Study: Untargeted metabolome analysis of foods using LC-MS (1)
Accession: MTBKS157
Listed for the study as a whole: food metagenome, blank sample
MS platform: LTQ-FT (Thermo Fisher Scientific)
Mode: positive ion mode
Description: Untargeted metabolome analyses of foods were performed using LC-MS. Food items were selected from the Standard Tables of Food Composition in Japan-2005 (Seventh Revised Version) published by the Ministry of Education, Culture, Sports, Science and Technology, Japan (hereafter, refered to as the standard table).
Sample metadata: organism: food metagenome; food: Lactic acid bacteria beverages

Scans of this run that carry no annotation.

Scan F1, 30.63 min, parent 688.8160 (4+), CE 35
TOP [50-100%] at m/z 652.116 680.216 835.269 862.882 869.144 1955.078.
HIGH [15-50%] at m/z 768.822 868.499 1891.915 1998.815.

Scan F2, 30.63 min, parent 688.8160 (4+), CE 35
TOP [50-100%] at m/z 680.315 769.109 835.336 868.907.
HIGH [15-50%] at m/z 651.833 652.441 829.241 862.926 869.792 1994.195.

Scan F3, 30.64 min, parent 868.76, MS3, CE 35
TOP [50-100%] at m/z 451.373 783.203 796.391 797.206 814.224 819.821 834.232 847.198.
HIGH [15-50%] at m/z 820.691 854.749.

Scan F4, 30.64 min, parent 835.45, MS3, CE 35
TOP [50-100%] at m/z 451.351 768.602.
HIGH [15-50%] at m/z 707.335 712.523 743.863 749.378 754.311 769.648 791.172 814.107.

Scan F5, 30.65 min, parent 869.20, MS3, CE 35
TOP [50-100%] at m/z 451.572 851.261 857.259.
HIGH [15-50%] at m/z 721.814 780.377 785.460 813.929 825.908 853.949 857.989.

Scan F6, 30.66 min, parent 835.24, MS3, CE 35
TOP [50-100%] at m/z 451.357 786.660.
HIGH [15-50%] at m/z 322.509 776.655 793.060 802.635 805.325 814.479 823.155 824.029.

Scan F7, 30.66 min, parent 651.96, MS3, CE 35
TOP [50-100%] at m/z 636.500 642.947.
HIGH [15-50%] at m/z 451.425 622.057 627.048 638.473 640.401 641.166.
MID [4-15%] at m/z 566.362 587.547.

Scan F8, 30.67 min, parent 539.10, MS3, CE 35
TOP [50-100%] at m/z 529.576 530.346.
HIGH [15-50%] at m/z 469.526 473.535 509.870 524.552.
MID [4-15%] at m/z 202.400 255.190 491.338 505.844.

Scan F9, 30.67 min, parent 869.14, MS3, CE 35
TOP [50-100%] at m/z 451.361 856.836.
HIGH [15-50%] at m/z 741.707 746.193 791.519 802.458 813.773 831.838 847.128 857.908.

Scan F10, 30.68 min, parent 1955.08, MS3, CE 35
TOP [50-100%] at m/z 1889.207 1900.971 1952.808.
HIGH [15-50%] at m/z 1832.846 1886.373 1909.156 1917.488 1927.637 1932.417 1941.554.

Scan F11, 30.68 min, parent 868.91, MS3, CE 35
TOP [50-100%] at m/z 451.538 783.080 856.636.
HIGH [15-50%] at m/z 801.473 814.702 825.011 840.060 847.562 854.962 857.670.

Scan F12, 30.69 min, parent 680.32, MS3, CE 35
TOP [50-100%] at m/z 576.122 620.775 656.679 668.649 672.557.
HIGH [15-50%] at m/z 369.310 451.309 611.610 622.172 675.034.

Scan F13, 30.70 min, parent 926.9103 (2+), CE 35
TOP [50-100%] at m/z 905.692 1079.082 1835.358.
HIGH [15-50%] at m/z 873.479 881.928 911.823 1290.057 1786.043 1850.306 1853.162.

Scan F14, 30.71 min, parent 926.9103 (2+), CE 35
TOP [50-100%] at m/z 905.514 1108.387 1399.532 1561.576.
HIGH [15-50%] at m/z 700.238 781.323 819.299 948.407 1823.106 1850.236.

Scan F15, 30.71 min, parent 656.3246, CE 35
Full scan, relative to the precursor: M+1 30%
TOP [50-100%] at m/z 524.404.
HIGH [15-50%] at m/z 472.297 639.388.
MID [4-15%] at m/z 340.301 411.284 496.456 506.350 569.442 638.421 643.593.

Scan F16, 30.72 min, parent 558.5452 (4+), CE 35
TOP [50-100%] at m/z 694.760 700.683 1996.115.
HIGH [15-50%] at m/z 690.508 1930.530 1994.577 1997.280.
MID [4-15%] at m/z 518.286 646.539 1981.748.

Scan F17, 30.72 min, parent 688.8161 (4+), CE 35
TOP [50-100%] at m/z 1991.064.
HIGH [15-50%] at m/z 652.094 680.291 768.941 835.014 835.820 863.121 868.965 1855.520 1897.549.

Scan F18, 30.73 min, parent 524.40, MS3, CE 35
TOP [50-100%] at m/z 506.382.
MID [4-15%] at m/z 324.186 340.127 347.335 348.047 427.477 444.568 460.446 494.270 496.368.

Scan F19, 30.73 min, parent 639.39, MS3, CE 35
TOP [50-100%] at m/z 621.455.
HIGH [15-50%] at m/z 195.245 411.387 455.434 505.972 524.448 526.388 552.479 566.831.
MID [4-15%] at m/z 437.343.

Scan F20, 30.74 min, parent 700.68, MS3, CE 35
TOP [50-100%] at m/z 628.726 633.267.
HIGH [15-50%] at m/z 618.518 622.612 627.139 634.056 639.017 688.587.
MID [4-15%] at m/z 640.734 689.279.

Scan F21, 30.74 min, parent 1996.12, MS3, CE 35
TOP [50-100%] at m/z 1979.049 1991.528.
HIGH [15-50%] at m/z 1929.102 1954.188 1957.579 1962.846 1971.945 1982.377 1984.337 1985.496.

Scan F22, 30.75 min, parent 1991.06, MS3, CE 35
TOP [50-100%] at m/z 1945.565.
HIGH [15-50%] at m/z 1978.961 1987.733.
MID [4-15%] at m/z 1828.323 1877.117 1930.340 1935.209 1968.893 1982.575 1989.267.

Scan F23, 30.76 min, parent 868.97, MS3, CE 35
TOP [50-100%] at m/z 820.037 857.694.
HIGH [15-50%] at m/z 451.460 735.613 757.367 788.786 802.934 814.430 853.209 856.977.

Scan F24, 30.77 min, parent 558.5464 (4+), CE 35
TOP [50-100%] at m/z 694.708 700.710.
HIGH [15-50%] at m/z 688.689 1999.515.
MID [4-15%] at m/z 518.259 663.034 690.415 691.156 1936.646 1962.192.

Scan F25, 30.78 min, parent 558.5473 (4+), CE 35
TOP [50-100%] at m/z 700.568 1954.323.
HIGH [15-50%] at m/z 639.316 688.463 690.779 694.500 1978.596 1984.785 1990.246 1992.946.

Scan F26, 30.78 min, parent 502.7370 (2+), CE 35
TOP [50-100%] at m/z 493.872.
HIGH [15-50%] at m/z 379.901 394.829 412.849 421.763 484.687 588.451.
MID [4-15%] at m/z 377.300 403.866 485.419.

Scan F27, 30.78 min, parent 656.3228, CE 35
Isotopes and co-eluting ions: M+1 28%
TOP [50-100%] at m/z 524.307.
HIGH [15-50%] at m/z 472.337 639.353.
MID [4-15%] at m/z 340.240 411.333 455.312 496.502 506.284 569.527 638.458.

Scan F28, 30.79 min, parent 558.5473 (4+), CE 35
TOP [50-100%] at m/z 700.794.
HIGH [15-50%] at m/z 690.832 694.614 1928.312 1987.040 1992.762 1998.834.
MID [4-15%] at m/z 684.964 688.785 695.294.

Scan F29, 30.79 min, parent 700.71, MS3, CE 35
TOP [50-100%] at m/z 633.413 639.136 688.450.
HIGH [15-50%] at m/z 612.605 618.658 627.070 640.744 672.348 682.413 683.070.

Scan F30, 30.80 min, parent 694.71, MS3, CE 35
TOP [50-100%] at m/z 573.210 621.118 628.579 633.435 665.096.
HIGH [15-50%] at m/z 557.386 567.218 622.446 627.231 629.271.
